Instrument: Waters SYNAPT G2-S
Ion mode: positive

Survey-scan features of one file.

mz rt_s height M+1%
691.500 633 2.8e3 -
661.490 633 2.3e3 -
676.422 633 2.2e3 -
98.984 633 2.2e3 -
626.423 633 2.1e3 -
546.399 633 2.1e3 -
672.528 633 1.9e3 -
628.501 633 1.8e3 -
638.571 633 1.6e3 -
717.507 633 1.6e3 -
702.540 635 2.9e3 -
686.554 635 2.3e3 -
645.901 635 2.3e3 -
857.600 635 2.2e3 -
778.550 635 2.0e3 -
706.442 635 1.9e3 -
592.926 635 1.9e3 -
584.474 635 1.8e3 -
648.380 635 1.8e3 -
832.506 635 1.8e3 -
325.272 635 1.6e3 -
596.509 637 2.0e3 -
741.959 637 1.7e3 -
139.087 637 1.5e3 -
706.489 639 2.7e3 -
700.557 639 2.6e3 -
182.063 639 2.0e3 -
760.465 639 1.9e3 -
937.572 639 1.8e3 -
729.504 639 1.7e3 -
617.457 641 2.9e3 -
1009.744 641 2.0e3 -
505.889 641 1.7e3 -
771.052 643 1.8e3 -
578.420 643 1.7e3 -
558.415 645 2.3e3 -
460.279 645 2.3e3 -
570.913 645 1.9e3 -
97.076 645 1.9e3 -
494.566 645 1.8e3 -
499.276 645 1.8e3 -
407.337 645 1.5e3 -
677.475 647 2.9e3 -
785.487 647 2.9e3 -
533.386 647 2.4e3 -
961.804 647 2.2e3 -
740.571 647 2.1e3 -
591.434 650 2.5e3 -
548.393 650 2.5e3 -
672.528 650 2.1e3 -
551.327 652 2.4e3 -
594.946 652 2.2e3 -
965.717 652 2.2e3 -
150.112 652 2.0e3 -
807.635 654 2.6e3 -
977.777 654 2.0e3 -
483.365 654 1.9e3 -
240.171 654 1.8e3 -
797.593 656 2.8e3 -
573.360 656 2.2e3 -
964.584 656 1.9e3 -
650.967 658 2.2e3 -
565.854 658 1.5e3 -
501.340 660 3.2e3 -
717.511 660 2.3e3 -
338.230 660 2.3e3 -
193.134 660 2.0e3 -
528.405 660 2.0e3 -
969.652 660 1.7e3 -
800.559 662 2.9e3 -
673.486 662 2.3e3 -
512.415 662 2.2e3 -
835.583 664 3.0e3 -
601.479 664 2.1e3 -
920.557 664 2.0e3 -
394.301 664 2.0e3 -
1101.731 664 2.0e3 -
233.078 664 1.9e3 -
340.259 664 1.9e3 -
604.411 664 1.8e3 -
242.284 664 1.6e3 -
741.959 664 1.5e3 -
647.935 666 1.7e3 -
437.236 668 2.1e3 -
577.368 668 1.9e3 -
599.502 671 2.7e3 -
465.339 671 2.2e3 -
331.214 671 2.1e3 -
161.096 671 1.8e3 -
276.170 671 1.5e3 -
1013.680 673 2.2e3 -
634.540 675 3.1e3 -
1040.631 675 2.4e3 -
921.689 675 2.1e3 -
535.335 675 2.1e3 -
628.500 675 1.9e3 -
719.946 677 2.6e3 -
610.384 677 2.0e3 -
658.478 677 2.0e3 -
340.351 679 3.0e3 -
804.490 679 2.0e3 -
499.276 679 1.9e3 -
646.526 679 1.8e3 -
1172.710 679 1.8e3 -
97.076 679 1.6e3 -
540.447 681 1.8e3 -
767.499 683 3.0e3 -
894.559 683 2.5e3 -
421.331 685 2.6e3 -
741.959 685 1.9e3 -
256.263 685 1.6e3 -
641.590 687 1.8e3 -
584.474 687 1.7e3 -
411.310 690 1.8e3 -
240.171 690 1.7e3 -
1145.759 692 2.0e3 -
359.219 692 1.8e3 -
651.472 694 3.0e3 -
700.574 694 2.6e3 -
590.426 694 2.3e3 -
662.462 694 2.1e3 -
864.526 694 2.1e3 -
503.328 694 2.0e3 -
254.248 694 1.9e3 -
666.469 694 1.8e3 -
758.566 694 1.8e3 -
516.302 694 1.6e3 -
566.552 696 2.7e3 -
676.519 696 2.6e3 -
331.215 696 2.2e3 -
1101.732 696 2.0e3 -
669.947 696 2.0e3 -
648.380 696 1.9e3 -
546.399 696 1.7e3 -
385.235 698 2.3e3 -
427.282 698 2.0e3 -
242.285 698 1.9e3 -
740.572 698 1.8e3 -
483.367 700 2.3e3 -
693.622 700 1.8e3 -
133.102 700 1.7e3 -
1041.634 700 1.6e3 -
838.631 702 3.2e3 78
857.602 702 2.1e3 -
631.574 702 2.1e3 -
749.965 702 1.9e3 -
1025.625 702 1.8e3 -
622.447 702 1.6e3 -
533.386 705 2.7e3 -
1189.783 705 2.3e3 -
576.474 705 2.1e3 -
833.642 705 2.1e3 -
513.386 705 1.9e3 -
276.170 705 1.8e3 -
493.350 705 1.6e3 -
706.492 707 2.7e3 -
666.468 707 2.0e3 -
994.751 707 1.6e3 -
661.490 709 2.7e3 -
603.441 709 2.1e3 -
1170.857 709 2.0e3 -
472.287 709 2.0e3 -
1053.770 709 1.9e3 -
538.520 711 3.0e3 -
182.063 711 2.3e3 -
684.428 711 2.1e3 -
1082.804 711 2.0e3 -
314.279 711 1.9e3 -
233.078 711 1.9e3 -
1057.706 711 1.9e3 -
441.324 711 1.8e3 -
305.247 711 1.8e3 -
692.495 713 2.8e3 -
716.551 713 2.1e3 -
828.516 713 2.1e3 -
628.500 713 1.8e3 -
262.113 713 1.6e3 -
683.500 713 1.6e3 -
634.453 716 2.2e3 -
658.497 718 2.2e3 -
610.382 718 2.2e3 -
543.341 720 1.9e3 -
98.984 720 1.8e3 -
340.259 720 1.7e3 -
595.873 720 1.6e3 -
686.553 722 2.4e3 -
556.442 722 2.3e3 -
787.667 722 2.0e3 -
648.379 722 1.7e3 -
566.930 724 2.1e3 -
283.283 724 1.9e3 -
614.548 726 2.9e3 -
1126.831 726 2.5e3 -
1145.762 726 2.4e3 -
969.655 726 1.9e3 -
617.456 728 2.6e3 -
521.333 728 2.5e3 -
336.129 728 2.2e3 -
1013.678 728 2.1e3 -
333.146 728 2.0e3 -
